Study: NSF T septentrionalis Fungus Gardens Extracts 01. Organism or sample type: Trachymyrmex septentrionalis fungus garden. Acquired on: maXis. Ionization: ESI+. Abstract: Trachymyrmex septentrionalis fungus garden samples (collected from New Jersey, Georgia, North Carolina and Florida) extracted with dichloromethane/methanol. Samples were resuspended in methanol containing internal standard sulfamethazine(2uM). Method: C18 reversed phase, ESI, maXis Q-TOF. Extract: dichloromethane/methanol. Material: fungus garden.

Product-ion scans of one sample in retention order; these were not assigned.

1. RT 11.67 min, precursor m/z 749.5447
(749.5484, 100), (604.5461, 11), (231.1015, 7), (695.5688, 7), (182.0528, 7), (267.1158, 7), (312.2076, 6), (605.5409, 6), (746.6617, 6), (266.2484, 6), (197.1325, 5), (611.5212, 5), (536.5013, 5), (471.3848, 5), (734.5891, 5), (612.4996, 5), (538.3718, 5), (711.6524, 5), (224.2066, 5), (251.1251, 5), (577.4702, 5), (267.2596, 4)

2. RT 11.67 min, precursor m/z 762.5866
(762.5854, 100), (575.5119, 55), (579.3603, 43), (625.5201, 36), (603.5342, 34), (705.4900, 22), (650.4580, 21), (234.1864, 21), (580.3602, 18), (195.0037, 17), (487.2405, 16), (723.4849, 15), (719.1398, 15), (606.4889, 14), (196.0141, 14), (215.1719, 13), (564.5034, 12), (205.0966, 12), (220.1263, 12), (261.1301, 11), (440.2921, 11), (185.9942, 11)

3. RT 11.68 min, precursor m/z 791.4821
(791.4793, 100), (788.5120, 35), (198.9739, 30), (789.4799, 29), (789.5287, 28), (193.0881, 18), (238.0850, 17), (355.0670, 16), (487.2675, 16), (652.4419, 15), (725.5950, 13), (303.1891, 12), (246.9541, 11), (670.4631, 10), (337.2203, 10), (599.5007, 10), (644.4526, 10), (483.3617, 10), (788.6038, 10), (408.1342, 10), (487.3219, 10), (509.2120, 8)

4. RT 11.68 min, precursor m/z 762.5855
(762.5859, 100), (650.4572, 72), (575.5124, 49), (625.5193, 46), (651.4578, 37), (453.2179, 32), (705.5048, 27), (723.4890, 27), (195.0057, 21), (603.5333, 21), (198.9727, 19), (518.2216, 19), (380.2021, 17), (576.4870, 17), (693.0261, 17), (433.3005, 16), (626.5081, 16), (604.4461, 15), (580.3735, 15), (579.3508, 15), (589.5255, 15), (306.1244, 14)

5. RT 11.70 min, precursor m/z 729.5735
(727.4850, 100), (197.0816, 48), (727.5754, 8), (182.0858, 8), (281.1147, 7), (235.1012, 7), (250.1113, 7), (695.5317, 7), (205.0873, 7), (198.0809, 7), (263.1374, 7), (194.9984, 6), (361.2558, 6), (313.2842, 6), (319.2061, 6), (261.1919, 6), (563.5151, 6), (205.1951, 6), (233.1230, 6), (727.9151, 6), (249.1125, 6), (289.1892, 5)

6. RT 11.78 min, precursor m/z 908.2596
(355.0709, 100), (359.0269, 92), (429.0862, 66), (239.0923, 50), (356.0724, 37), (221.0804, 31), (357.0647, 28), (300.0601, 28), (342.0134, 28), (299.0597, 28), (281.0519, 26), (341.0194, 26), (208.0270, 22), (222.0867, 22), (887.5569, 21), (906.5526, 19), (286.0165, 19), (430.0869, 18), (431.0883, 17), (225.0457, 17), (190.1262, 16), (295.0980, 16)

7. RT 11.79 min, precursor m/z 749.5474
(749.5441, 100), (611.4998, 28), (604.5413, 28), (563.4993, 20), (747.6143, 17), (747.6669, 17), (605.5447, 16), (202.1786, 15), (575.4834, 15), (577.5309, 14), (439.2855, 13), (575.5216, 13), (591.5140, 13), (747.0505, 12), (746.6702, 12), (427.2394, 12), (551.4764, 12), (197.0778, 11), (453.2500, 11), (695.5235, 11), (195.9991, 11), (555.4176, 11)

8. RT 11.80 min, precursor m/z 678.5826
(351.3045, 100), (395.3277, 92), (378.3135, 82), (675.5657, 78), (377.3177, 72), (676.5569, 59), (369.3058, 48), (413.3272, 45), (674.5571, 38), (495.2639, 33), (397.3408, 31), (608.4007, 28), (396.3257, 26), (352.2899, 25), (561.4763, 25), (553.3344, 21), (303.2776, 18), (245.2266, 17), (428.4259, 17), (663.4413, 16), (333.2851, 16), (414.3306, 16)

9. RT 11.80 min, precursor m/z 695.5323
(695.5324, 100), (575.5011, 27), (379.3018, 15), (413.2695, 15), (691.4257, 15), (598.5170, 14), (693.5745, 13), (327.2372, 12), (239.2373, 11), (597.4962, 10), (598.4980, 10), (579.4108, 9), (576.5573, 9), (692.6062, 8), (296.1851, 7), (427.2310, 7), (640.5982, 7), (339.2987, 7), (590.5195, 7), (693.3674, 7), (693.5314, 7), (176.0819, 6)

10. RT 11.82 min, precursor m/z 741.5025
(741.4973, 100), (599.5049, 32), (195.0040, 28), (603.5355, 23), (549.4865, 16), (697.4699, 14), (577.5152, 13), (600.5000, 8), (710.5464, 8), (550.4872, 8), (604.5420, 7), (196.0067, 7), (571.4697, 7), (708.5291, 6), (578.5247, 6), (594.3950, 6), (709.5550, 6), (698.4882, 5), (415.2184, 4), (379.2125, 4), (720.5135, 4), (739.4792, 4)

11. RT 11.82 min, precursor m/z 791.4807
(791.4833, 100), (198.9765, 33), (789.5220, 28), (788.5251, 25), (327.2250, 9), (788.5894, 8), (753.4466, 6), (441.2312, 5), (717.4358, 5), (488.2377, 5), (487.2412, 5), (313.2055, 4), (185.9981, 4), (185.0969, 4), (328.2293, 4), (788.4148, 4), (509.2068, 4), (541.4825, 4), (721.5601, 3), (225.0445, 3), (300.0679, 3), (484.2890, 3)

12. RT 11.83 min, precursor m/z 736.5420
(719.5135, 100), (720.5208, 48), (593.3767, 35), (594.3823, 16), (721.5351, 16), (577.5193, 15), (697.5368, 14), (599.5027, 14), (676.5851, 14), (563.5038, 13), (549.4813, 12), (708.5338, 12), (697.4850, 10), (467.2276, 9), (579.3710, 9), (453.2164, 9), (696.5331, 8), (595.3762, 7), (413.2820, 6), (733.6458, 6), (564.5185, 5), (698.5569, 5)

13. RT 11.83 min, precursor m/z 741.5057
(741.4982, 100), (195.0045, 40), (603.5308, 31), (577.5179, 29), (599.4969, 28), (549.4861, 28), (697.4848, 17), (600.5074, 15), (708.5355, 11), (578.5189, 11), (441.2356, 9), (698.4814, 9), (550.4938, 9), (604.5398, 8), (710.5544, 7), (585.4836, 7), (589.5208, 6), (720.5248, 6), (571.4688, 6), (197.0814, 5), (415.2200, 5), (459.2626, 5)

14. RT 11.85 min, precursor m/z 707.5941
(395.3278, 100), (589.5187, 48), (377.3128, 42), (707.5957, 41), (705.4428, 35), (579.3644, 25), (611.4882, 24), (378.3091, 23), (705.5081, 21), (703.5453, 17), (427.3809, 16), (590.5147, 14), (414.3404, 14), (245.2303, 14), (325.2735, 13), (361.0649, 12), (425.2616, 12), (705.5700, 11), (454.2264, 10), (703.6829, 10), (704.5577, 10), (396.3376, 9)

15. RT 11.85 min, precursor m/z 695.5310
(695.5312, 100), (413.2743, 29), (597.4863, 25), (379.3423, 14), (693.6194, 13), (585.4747, 12), (377.3289, 10), (576.5065, 10), (280.2621, 9), (440.2962, 9), (431.2229, 9), (575.5129, 8), (677.4233, 7), (365.3103, 7), (599.4782, 6), (416.8657, 6), (383.3230, 6), (317.1845, 5), (693.5671, 5), (395.3316, 5), (692.6775, 5), (693.3555, 5)

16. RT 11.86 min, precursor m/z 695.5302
(695.5329, 100), (413.2739, 22), (598.4802, 15), (597.4875, 14), (414.2710, 10), (575.4971, 10), (280.2672, 9), (635.5286, 7), (667.5733, 7), (576.5010, 7), (319.2877, 7), (352.2637, 7), (403.2048, 6), (579.9202, 6), (221.1118, 6), (395.3266, 6), (585.4990, 6), (327.2144, 6), (607.3828, 6), (577.5333, 6), (328.2159, 5), (439.3118, 5)

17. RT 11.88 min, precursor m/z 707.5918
(395.3263, 100), (377.3173, 61), (707.5910, 56), (589.5154, 47), (378.2950, 39), (611.4967, 26), (705.4548, 25), (579.3583, 21), (563.4962, 18), (413.3290, 17), (564.5153, 17), (704.5726, 16), (359.3019, 14), (705.7093, 13), (568.3930, 12), (454.2255, 12), (590.5270, 12), (331.3100, 11), (299.0621, 10), (265.2493, 10), (280.2642, 10), (438.2785, 9)

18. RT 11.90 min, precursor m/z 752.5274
(695.5262, 100), (563.5038, 69), (611.4930, 53), (696.5366, 51), (697.5298, 26), (697.4870, 25), (536.5072, 23), (313.2814, 20), (564.5232, 19), (577.5111, 19), (589.5277, 18), (748.5869, 18), (409.3115, 17), (343.2281, 16), (612.4959, 16), (195.0007, 15), (713.4534, 14), (509.3405, 14), (611.5678, 14), (710.4568, 14), (344.2116, 13), (609.4785, 13)

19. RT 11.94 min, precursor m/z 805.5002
(805.4997, 100), (198.9780, 30), (216.9863, 15), (469.1295, 13), (651.4190, 13), (801.4756, 13), (743.4550, 12), (693.5204, 10), (477.1769, 10), (673.4760, 10), (355.2123, 9), (677.0685, 9), (746.5862, 9), (802.5159, 9), (397.0676, 9), (353.9976, 8), (801.6035, 8), (487.2389, 8), (311.1602, 8), (580.3546, 8), (346.2357, 8), (741.0266, 8)

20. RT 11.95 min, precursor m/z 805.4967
(805.4976, 100), (198.9702, 22), (347.2257, 14), (741.5108, 14), (803.5322, 14), (665.4539, 13), (193.0112, 12), (503.4595, 10), (315.1463, 9), (447.4002, 9), (339.1862, 8), (744.5004, 8), (369.0158, 8), (637.3708, 8), (748.4973, 8), (803.4843, 8), (801.6331, 8), (237.2293, 7), (265.2518, 7), (789.4703, 7), (393.1869, 7), (341.1848, 7)

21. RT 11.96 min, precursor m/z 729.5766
(695.5286, 100), (589.5148, 53), (727.4795, 42), (729.5797, 40), (696.5369, 32), (449.2120, 22), (417.3140, 20), (726.4999, 16), (683.4435, 15), (585.4945, 15), (247.2443, 14), (202.1662, 11), (218.0807, 11), (327.2183, 11), (413.2726, 10), (577.5168, 10), (239.2355, 10), (726.5574, 10), (695.6523, 9), (727.5464, 9), (337.2941, 9), (725.1680, 9)

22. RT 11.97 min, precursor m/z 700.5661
(700.5741, 100), (585.4831, 97), (299.0573, 87), (698.4481, 79), (355.0663, 76), (697.5366, 57), (598.0178, 51), (430.0927, 51), (487.3271, 48), (697.6135, 45), (359.0236, 43), (697.5033, 43), (198.1096, 42), (586.4812, 42), (413.2026, 42), (661.0091, 35), (584.4793, 35), (685.5269, 35), (698.6366, 34), (682.5364, 34), (227.0717, 31), (262.2523, 31)

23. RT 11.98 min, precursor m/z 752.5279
(563.5061, 100), (695.5322, 84), (611.5048, 58), (578.5269, 32), (599.4969, 28), (195.0047, 26), (607.5248, 23), (267.2648, 22), (696.5399, 21), (440.2971, 20), (590.5225, 20), (750.5981, 19), (227.2380, 18), (748.5659, 18), (697.5367, 17), (612.5143, 17), (431.0001, 17), (294.3152, 17), (439.2845, 17), (427.2340, 16), (199.1530, 16), (382.1631, 16)

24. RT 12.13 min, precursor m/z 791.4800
(791.4799, 100), (788.5168, 44), (789.5190, 32), (198.9738, 16), (185.9911, 5), (487.2379, 5), (509.2302, 4), (619.5244, 4), (515.2768, 3), (441.2334, 3), (455.2560, 3), (265.2538, 3), (717.4324, 3), (199.9746, 2), (506.2573, 2), (647.5616, 2), (427.2408, 2), (325.2742, 2), (327.2255, 2), (492.2518, 2), (789.9522, 2), (299.1945, 2)

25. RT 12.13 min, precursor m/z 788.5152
(788.5145, 100), (198.9746, 20), (506.2615, 7), (195.0025, 5), (509.2222, 4), (492.2427, 4), (176.9877, 3), (455.2525, 3), (773.4644, 3), (216.9884, 3), (266.2572, 3), (427.2235, 3), (647.5536, 3), (590.5237, 2), (784.5417, 2), (786.4979, 2), (746.4752, 2), (353.2931, 2), (299.2001, 2), (217.0326, 2), (475.2084, 2), (199.0223, 2)

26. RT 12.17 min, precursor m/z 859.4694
(791.4826, 100), (789.5173, 64), (792.4734, 57), (788.5139, 50), (255.9103, 27), (283.0232, 26), (603.5280, 25), (208.0017, 25), (198.9726, 22), (573.4844, 22), (643.5246, 22), (321.0037, 21), (471.1646, 19), (450.1922, 18), (493.1947, 18), (793.5082, 17), (758.6699, 17), (469.1277, 16), (361.2701, 16), (578.5414, 16), (856.4932, 15), (552.6987, 15)

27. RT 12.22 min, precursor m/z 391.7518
(210.9704, 100), (246.9866, 78), (229.0428, 47), (213.9512, 44), (375.2205, 44), (228.9757, 42), (239.9912, 41), (229.0739, 40), (186.9323, 37), (231.9492, 36), (336.6708, 36), (357.2377, 36), (339.2235, 34), (266.1497, 34), (269.1037, 34), (385.2281, 33), (265.9765, 29), (185.0112, 29), (241.0580, 28), (285.1635, 28), (321.2015, 28), (350.0914, 28)

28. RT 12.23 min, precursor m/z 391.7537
(210.9715, 100), (228.9785, 67), (377.1018, 66), (246.9885, 63), (192.9599, 53), (261.0915, 52), (299.0905, 48), (387.1762, 48), (244.9507, 47), (176.9609, 46), (218.8180, 42), (378.1228, 42), (247.2402, 41), (272.9799, 40), (246.9704, 39), (321.8122, 37), (339.2229, 36), (360.1214, 36), (390.1646, 36), (211.9709, 35), (335.1835, 35), (312.1911, 34)

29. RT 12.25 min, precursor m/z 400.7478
(246.9857, 100), (348.7946, 92), (271.9842, 88), (361.0522, 83), (236.9174, 77), (229.8960, 77), (241.0534, 75), (210.9681, 75), (314.1969, 73), (322.3302, 68), (342.9181, 68), (255.1936, 67), (325.9687, 65), (327.0496, 63), (339.0358, 62), (179.0161, 61), (311.1375, 61), (215.9651, 58), (226.9550, 58), (380.2488, 57), (369.2021, 56), (386.7761, 56)

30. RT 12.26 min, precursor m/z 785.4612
(785.4626, 100), (447.1891, 42), (729.4344, 33), (339.2239, 32), (339.2869, 31), (429.1623, 26), (493.2144, 22), (475.2085, 21), (311.2625, 19), (630.8474, 19), (494.2240, 18), (461.2003, 18), (465.1951, 17), (557.1280, 16), (708.3248, 16), (612.5008, 16), (399.3639, 15), (576.4897, 15), (246.9907, 15), (310.8490, 15), (232.9261, 14), (605.0765, 14)

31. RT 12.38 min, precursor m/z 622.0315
(622.0281, 100), (415.9900, 20), (560.8135, 16), (461.8118, 14), (468.7183, 13), (460.9736, 13), (462.7338, 10), (535.1200, 10), (425.3133, 10), (491.3604, 10), (479.2705, 10), (502.4082, 10), (414.0882, 9), (349.9630, 8), (426.1512, 8), (476.9543, 8), (189.1588, 8), (291.9315, 8), (394.9948, 8), (500.9005, 8), (266.9048, 8), (454.8190, 8)

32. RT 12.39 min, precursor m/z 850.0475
(807.9963, 100), (808.9935, 20), (646.2236, 19), (640.0549, 16), (654.7028, 16), (637.3092, 16), (738.0555, 15), (309.2281, 14), (779.0847, 13), (655.4728, 13), (555.0399, 12), (678.9578, 12), (808.2299, 11), (433.9167, 11), (431.6930, 11), (292.9275, 10), (596.6628, 10), (688.5259, 10), (837.4749, 10), (405.0178, 9), (682.7088, 9), (714.1901, 9)

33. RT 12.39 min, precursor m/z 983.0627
(922.0144, 100), (804.7726, 18), (923.0056, 14), (815.4821, 14), (313.9909, 13), (699.2850, 12), (737.2494, 11), (923.0868, 11), (217.8893, 11), (876.0694, 10), (938.0604, 10), (759.6484, 9), (723.6600, 9), (788.5424, 9), (852.5720, 9), (702.0474, 8), (820.9353, 8), (921.5542, 8), (858.7682, 8), (500.7908, 7), (701.6206, 6), (555.2073, 6)

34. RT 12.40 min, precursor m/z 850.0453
(807.9983, 100), (808.9913, 27), (545.1756, 13), (592.8437, 12), (608.6068, 11), (551.1587, 11), (604.7098, 11), (731.6388, 9), (606.1127, 9), (323.1219, 9), (611.5349, 8), (384.1522, 8), (794.0479, 8), (670.2593, 8), (600.6894, 8), (643.1882, 7), (684.5366, 7), (676.0459, 7), (661.3361, 7), (274.9493, 6), (677.9678, 6), (644.6583, 6)

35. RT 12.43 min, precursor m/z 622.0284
(622.0231, 100), (539.9954, 33), (467.4153, 24), (503.1510, 14), (204.0094, 13), (336.8949, 13), (451.7111, 13), (502.8604, 12), (314.3120, 12), (475.7916, 12), (438.9466, 11), (580.8268, 11), (351.9962, 11), (422.8970, 11), (446.7423, 11), (509.7004, 11), (453.4285, 11), (340.9104, 10), (351.9488, 10), (431.1971, 10), (371.6947, 10), (445.7544, 10)

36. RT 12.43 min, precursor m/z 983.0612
(922.0143, 100), (764.6345, 17), (922.1290, 15), (782.5936, 14), (922.9999, 14), (678.7498, 13), (925.0532, 12), (816.7658, 12), (702.5984, 12), (254.9384, 12), (924.0084, 11), (373.9493, 11), (764.8397, 9), (739.8074, 9), (849.3939, 9), (856.8370, 8), (856.4348, 8), (974.0919, 7), (780.7229, 7), (824.0817, 7), (637.6613, 6), (893.3037, 6)

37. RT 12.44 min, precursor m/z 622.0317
(622.0272, 100), (540.0165, 21), (351.9684, 11), (352.9086, 9), (553.8687, 9), (456.7983, 9), (528.5038, 8), (617.2100, 8), (350.9776, 7), (268.9782, 7), (545.6512, 7), (331.0388, 7), (452.2919, 6), (484.2498, 6), (480.8331, 6), (569.3310, 6), (427.4170, 5), (557.3115, 5), (198.9632, 5), (477.9992, 5), (471.3643, 5), (333.7866, 5)

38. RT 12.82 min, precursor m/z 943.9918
(943.9950, 100), (437.4266, 9), (594.3831, 9), (825.6343, 7), (427.0615, 6), (685.9012, 5), (775.0476, 5), (337.0932, 5), (688.7026, 5), (690.7540, 5), (665.7515, 4), (753.6327, 4), (803.0541, 4), (720.6634, 3), (578.7762, 3), (749.6465, 2)

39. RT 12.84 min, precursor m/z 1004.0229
(943.9979, 100), (945.0029, 29), (738.0850, 18), (785.1689, 15), (627.1982, 14), (335.2916, 13), (803.7857, 13), (722.6727, 12), (430.4348, 11), (784.9269, 11), (724.6422, 11), (590.6536, 11), (452.9218, 10), (496.4778, 10), (857.6077, 10), (1001.9823, 10), (870.6003, 10), (929.4539, 10), (728.7815, 9), (744.7980, 9), (628.8072, 9), (738.9907, 9)

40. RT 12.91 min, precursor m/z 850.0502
(808.0018, 100), (662.8343, 12), (663.6472, 12), (430.9520, 10), (673.5394, 10), (459.0735, 9), (508.9821, 8), (368.0367, 7), (729.8608, 7), (533.0090, 7), (541.0599, 6), (655.6952, 6), (589.9900, 6), (578.8193, 6), (675.9662, 5), (725.0126, 5), (632.8776, 5), (830.6154, 4), (520.8506, 4), (809.2754, 3)

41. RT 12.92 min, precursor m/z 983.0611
(922.0101, 100), (923.0091, 23), (660.2388, 11), (799.6495, 8), (412.8989, 7), (778.7062, 7), (545.9205, 6), (239.0652, 6), (594.7609, 6), (729.6850, 6), (703.5780, 5), (810.8525, 5), (925.0102, 5), (664.9332, 5), (823.6913, 5), (750.3037, 5), (690.7321, 5), (476.3172, 5), (851.7559, 5), (633.3094, 4), (734.5927, 4), (923.9970, 4)

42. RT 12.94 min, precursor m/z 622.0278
(622.0264, 100), (539.9969, 40), (558.0198, 15), (448.8733, 11), (351.9590, 11), (340.2287, 10), (602.0334, 10), (310.0681, 10), (355.2162, 9), (481.0138, 9), (248.9211, 9), (476.0045, 9), (605.2101, 9), (398.9133, 8), (413.9907, 8), (442.9501, 8), (484.8076, 8), (365.2818, 7), (477.9951, 7), (473.8239, 7), (342.9471, 6), (291.9417, 6)

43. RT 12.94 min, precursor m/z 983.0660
(921.9994, 100), (923.0070, 26), (519.5201, 15), (924.0150, 13), (788.8120, 11), (583.9532, 9), (789.9830, 8), (794.2598, 7), (798.0740, 7), (762.7936, 7), (378.1642, 6), (702.6794, 6), (637.6900, 6), (839.4763, 5), (731.8237, 4), (626.6899, 4)

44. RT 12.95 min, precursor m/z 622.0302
(622.0318, 100), (428.9997, 19), (415.9667, 12), (466.8510, 12), (544.9985, 11), (475.9930, 10), (501.5635, 10), (453.3492, 10), (477.9868, 10), (369.8814, 9), (558.0292, 9), (336.9464, 9), (540.0195, 9), (332.7853, 9), (368.9981, 8), (409.0100, 8), (480.7169, 8), (379.8293, 7), (410.9921, 6), (455.9906, 6), (614.2007, 6), (289.9980, 5)

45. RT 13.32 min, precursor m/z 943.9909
(943.9881, 100), (412.9355, 11), (592.7209, 8), (579.6689, 7), (494.7250, 7), (639.7822, 6), (662.9525, 6), (846.5291, 6), (795.1135, 5), (509.0491, 5), (901.9914, 5), (583.9639, 5), (699.3636, 4), (723.0757, 4), (809.9492, 4), (746.6515, 3), (355.1783, 3), (669.7008, 3), (609.7875, 3), (664.8196, 3), (355.8629, 2)

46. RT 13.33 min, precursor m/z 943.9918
(943.9953, 100), (657.8048, 14), (579.4442, 10), (659.4827, 9), (655.1599, 9), (580.7316, 9), (739.6588, 8), (560.7656, 7), (667.8568, 6), (684.6608, 6), (722.6549, 6), (775.8250, 6), (239.1286, 6), (783.7148, 5), (658.0936, 5), (568.9392, 5), (763.8478, 5), (750.0584, 5), (752.8101, 5), (567.6448, 4), (595.9733, 4), (686.9559, 4)

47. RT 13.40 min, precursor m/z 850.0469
(808.0016, 100), (808.9982, 24), (410.8585, 12), (534.7604, 12), (554.2106, 11), (208.0741, 10), (463.9933, 8), (649.6237, 8), (808.1208, 8), (637.6576, 8), (662.8167, 8), (759.0518, 8), (682.8319, 8), (676.0097, 7), (496.8404, 7), (425.8486, 7), (525.9429, 7), (494.7026, 7), (670.6466, 6), (579.8002, 6), (628.9192, 6), (801.0863, 6)

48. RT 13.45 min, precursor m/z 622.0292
(622.0267, 100), (540.0027, 23), (475.9971, 16), (477.9883, 11), (394.1188, 11), (421.9041, 9), (361.2115, 9), (542.0098, 9), (410.8044, 9), (295.0365, 9), (369.7971, 9), (229.9265, 8), (428.9166, 8), (366.9141, 8), (412.9382, 8), (439.8102, 8), (541.0127, 7), (458.3448, 7), (361.1284, 7), (291.9367, 7), (328.0781, 7), (581.9412, 6)

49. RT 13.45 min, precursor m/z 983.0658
(922.0090, 100), (923.0041, 30), (243.8592, 12), (943.9857, 12), (660.7360, 9), (800.6073, 8), (715.5803, 8), (844.7529, 8), (713.0444, 7), (686.6706, 7), (774.9758, 7), (658.7607, 5), (667.1743, 5), (726.5775, 5), (788.9988, 5), (836.5379, 5)

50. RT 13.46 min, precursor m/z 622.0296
(622.0243, 100), (477.9805, 17), (388.9263, 15), (463.1426, 15), (519.0983, 14), (540.0082, 11), (441.8016, 9), (535.8271, 9), (378.1785, 9), (493.9991, 9), (475.9779, 8), (567.0092, 8), (522.0121, 8), (505.8492, 8), (589.9490, 8), (457.9812, 7), (504.9701, 7), (516.1397, 7), (311.0093, 7), (417.8094, 6), (357.0525, 5), (339.0410, 5)

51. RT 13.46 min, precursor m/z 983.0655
(922.0050, 100), (923.0011, 27), (507.4977, 20), (557.9426, 17), (922.1932, 16), (922.1027, 12), (814.6893, 11), (444.3931, 11), (681.1479, 9), (593.5939, 9), (830.5709, 9), (833.7421, 9), (655.0392, 9), (766.6912, 8), (795.8124, 8), (678.7467, 7), (698.8057, 7), (733.7698, 7), (914.3569, 7), (741.7615, 6)

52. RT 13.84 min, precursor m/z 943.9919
(943.9884, 100), (661.8485, 11), (758.7490, 11), (775.7007, 10), (255.1207, 10), (690.7803, 10), (572.8315, 9), (336.9350, 9), (761.8736, 8), (600.9124, 8), (612.8481, 8), (678.8781, 6), (704.5505, 6), (524.2533, 6), (773.6854, 6), (790.1473, 5), (662.9185, 5), (726.7210, 4), (802.6724, 4)

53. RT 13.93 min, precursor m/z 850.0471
(808.0060, 100), (808.9871, 15), (808.0956, 15), (810.0188, 14), (669.3083, 14), (554.1950, 13), (695.0055, 13), (776.7531, 11), (808.2101, 11), (526.9144, 11), (654.8836, 11), (841.7105, 11), (613.4953, 11), (410.8299, 9), (655.1682, 9), (591.8793, 9), (634.8413, 9), (580.8591, 8), (677.7969, 8), (793.4438, 8), (675.9607, 8), (643.8377, 7)

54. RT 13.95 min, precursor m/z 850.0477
(808.0001, 100), (460.8192, 17), (254.9600, 14), (483.8506, 12), (515.8490, 11), (426.7733, 10), (657.1555, 10), (660.8472, 9), (529.8859, 8), (733.8544, 8), (526.9752, 8), (537.4102, 7), (411.8383, 7), (808.0717, 7), (566.7471, 7), (720.8542, 7), (762.9426, 7), (729.2926, 7), (662.7875, 7), (661.8138, 7), (529.0956, 6), (626.8233, 6)

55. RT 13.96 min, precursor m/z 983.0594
(922.0063, 100), (480.4236, 16), (749.7842, 13), (312.8166, 12), (662.2759, 12), (923.0189, 12), (612.8307, 12), (429.1140, 11), (772.8784, 11), (334.9819, 11), (923.0641, 11), (620.8237, 10), (913.8368, 10), (403.0163, 10), (708.5937, 9), (734.0836, 9), (677.0273, 9), (705.8632, 9), (681.4460, 8), (913.8723, 8), (381.0995, 8), (737.2290, 8)

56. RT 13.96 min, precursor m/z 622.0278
(622.0284, 100), (558.0309, 18), (248.8668, 14), (539.9949, 12), (380.9799, 7), (602.0160, 7), (469.9486, 6), (485.3760, 6), (457.9839, 6), (441.1274, 6), (477.9940, 6), (500.8123, 6), (517.9897, 5)

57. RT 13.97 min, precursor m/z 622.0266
(622.0269, 100), (477.9846, 15), (368.8430, 13), (539.9977, 13), (374.9556, 12), (483.0431, 12), (454.9078, 12), (502.7994, 12), (270.9352, 10), (456.0020, 9), (391.9717, 9), (558.7956, 9), (393.9504, 8), (475.9871, 8), (495.0505, 8), (329.9176, 7), (331.9458, 7), (357.9582, 7), (557.1964, 7), (491.8165, 6), (496.2887, 6), (580.7682, 6)

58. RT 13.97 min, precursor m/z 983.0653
(922.0048, 100), (453.3510, 19), (630.9141, 16), (727.2716, 15), (923.0063, 15), (295.0746, 10), (924.0010, 10), (770.6957, 10), (494.7903, 10), (660.7314, 10), (681.2145, 10), (723.7335, 10), (724.8793, 9), (912.3584, 8), (536.9910, 7), (773.0856, 7), (734.8746, 7), (956.2242, 7), (943.9902, 7), (416.0309, 7), (803.8810, 6), (557.8930, 6)
